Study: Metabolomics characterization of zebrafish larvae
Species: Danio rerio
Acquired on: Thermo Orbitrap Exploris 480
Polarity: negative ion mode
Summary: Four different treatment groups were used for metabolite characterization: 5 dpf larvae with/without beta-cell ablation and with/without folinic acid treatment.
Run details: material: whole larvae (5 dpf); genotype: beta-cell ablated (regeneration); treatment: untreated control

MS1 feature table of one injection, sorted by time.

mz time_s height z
248.054 426 1.6e5 -
188.033 426 1.5e5 -
399.097 426 1.4e5 -
449.076 426 1.2e5 -
196.091 426 1.0e5 -
193.035 426 1.0e5 -
327.036 426 8.6e4 -
318.101 426 7.5e4 -
478.220 426 7.1e4 -
344.040 426 5.4e4 -
99.009 427 5.2e5 -
333.077 427 3.8e5 -
403.556 427 2.8e5 2
208.061 427 2.0e5 -
417.080 427 1.7e5 -
237.103 427 9.3e4 -
121.016 427 5.9e4 -
226.177 427 5.3e4 -
163.040 428 5.5e5 1
417.581 428 4.9e5 -
276.055 428 4.8e5 -
178.066 428 3.2e5 -
195.074 428 2.8e5 -
202.988 428 2.7e5 -
279.099 428 2.6e5 -
181.064 428 2.5e5 -
203.072 428 2.1e5 -
187.025 428 2.0e5 -
327.063 428 2.0e5 -
127.040 428 1.6e5 -
332.125 428 1.2e5 -
292.036 428 1.2e5 -
382.114 428 9.9e4 -
338.056 428 9.5e4 -
203.036 428 9.3e4 -
258.146 428 8.7e4 -
350.053 428 8.3e4 -
332.073 428 8.0e4 -
119.050 428 7.8e4 -
233.030 428 7.1e4 -
391.105 428 6.5e4 -
271.004 428 4.9e5 -
286.060 428 4.8e5 -
328.071 428 3.2e5 -
275.088 428 2.1e5 -
838.174 428 1.2e5 -
330.167 428 9.4e4 -
499.051 429 2.0e5 -
360.130 429 1.6e5 -
105.038 429 1.4e5 -
251.018 429 1.3e5 -
286.978 429 1.1e5 -
125.005 429 5.6e4 -
125.007 430 1.1e5 -
98.025 430 5.0e4 -
299.055 430 3.8e5 -
120.032 430 2.7e5 -
794.157 430 2.2e5 -
395.071 430 1.6e5 -
257.078 430 1.4e5 -
793.154 430 1.3e5 -
129.056 430 1.3e5 -
205.035 430 9.8e4 -
157.087 430 9.8e4 -
71.014 430 7.8e4 -
79.957 430 7.3e4 -
185.009 430 4.8e4 -
300.062 431 5.3e5 -
156.030 431 3.9e5 -
641.091 431 3.8e5 -
121.082 431 3.6e5 -
181.058 431 3.5e5 -
175.038 431 2.4e5 -
349.089 431 1.3e5 -
302.099 431 8.8e4 -
112.040 431 8.2e4 -
154.051 431 5.8e4 -
261.073 432 5.2e5 -
317.086 432 4.7e5 -
88.040 432 3.9e5 -
231.062 432 3.0e5 -
217.035 432 1.2e5 -
376.120 432 1.1e5 -
273.966 432 1.0e5 -
304.061 432 9.2e4 -
212.060 432 8.0e4 -
146.082 432 7.7e4 -
133.033 432 6.4e4 -
120.079 432 5.8e4 -
89.036 432 2.9e5 -
473.225 432 2.6e5 -
299.103 432 1.8e5 -
243.062 432 1.6e5 -
399.680 432 1.5e5 2
260.969 432 1.5e5 -
154.018 432 1.4e5 -
429.087 432 1.2e5 -
351.102 432 1.2e5 -
264.036 432 1.2e5 -
379.111 432 1.2e5 -
138.971 432 9.3e4 -
872.725 432 8.5e4 3
344.076 432 8.4e4 -
277.086 432 6.9e4 -
357.110 432 6.5e4 -
146.035 432 6.5e4 -
311.075 432 6.0e4 -
359.156 433 2.6e5 -
345.079 433 2.5e5 -
392.673 433 2.3e5 -
362.115 433 2.2e5 -
456.210 433 2.1e5 -
677.330 433 1.8e5 -
227.091 433 1.8e5 -
309.110 433 1.4e5 -
370.137 433 1.2e5 -
404.081 433 1.1e5 -
433.593 433 8.5e4 -
361.112 433 8.2e4 -
177.040 433 7.9e4 -
399.046 433 7.7e4 -
115.015 433 6.4e4 -
701.153 434 3.7e5 -
147.030 434 3.6e5 -
439.220 434 3.6e5 -
303.083 434 3.4e5 -
129.019 434 3.2e5 -
283.023 434 2.4e5 -
255.014 434 2.0e5 -
316.035 434 2.0e5 -
388.172 434 1.6e5 -
448.088 434 1.4e5 -
271.108 434 1.3e5 -
700.151 434 1.3e5 -
298.024 434 1.2e5 -
349.070 434 1.2e5 -
459.210 434 1.2e5 -
285.073 434 9.8e4 -
676.327 434 9.5e4 -
376.190 434 8.2e4 -
278.052 434 7.8e4 -
257.007 434 6.4e4 -
223.046 434 4.3e5 -
308.099 434 3.9e5 -
347.048 434 3.7e5 -
475.130 434 3.1e5 -
448.590 434 3.0e5 -
165.040 434 2.5e5 -
549.230 434 2.3e5 2
136.024 434 2.2e5 -
87.009 434 2.2e5 -
98.972 434 1.6e5 -
301.119 434 1.5e5 -
272.161 434 1.4e5 -
316.151 434 1.2e5 -
297.016 434 1.2e5 -
419.702 434 1.2e5 -
219.015 434 1.0e5 -
420.568 434 9.3e4 -
359.068 434 9.2e4 -
356.183 434 9.2e4 -
173.093 434 8.9e4 -
287.020 434 7.7e4 -
176.949 434 7.7e4 -
464.202 434 7.4e4 -
554.246 434 7.3e4 -
256.089 434 7.2e4 -
351.057 434 5.6e4 -
331.101 434 5.4e4 -
313.995 435 5.6e5 -
360.071 435 5.1e5 -
393.129 435 5.0e5 -
364.028 435 4.5e5 -
485.705 435 3.9e5 2
394.039 435 3.8e5 -
218.034 435 3.5e5 -
249.978 435 2.9e5 -
492.713 435 2.9e5 2
376.064 435 2.8e5 -
858.722 435 2.5e5 3
457.194 435 2.4e5 2
534.083 435 2.0e5 -
169.994 435 1.9e5 -
519.064 435 1.8e5 -
382.038 435 1.6e5 -
325.055 435 1.5e5 -
312.558 435 1.5e5 -
381.108 435 1.5e5 -
331.947 435 1.5e5 -
844.049 435 1.4e5 3
411.577 435 1.3e5 -
392.126 435 1.3e5 -
391.122 435 1.3e5 -
360.178 435 1.2e5 -
515.638 435 1.2e5 -
238.987 435 9.5e4 -
548.227 435 8.0e4 -
624.116 435 7.7e4 -
216.978 435 6.5e4 -
187.109 435 6.3e4 -
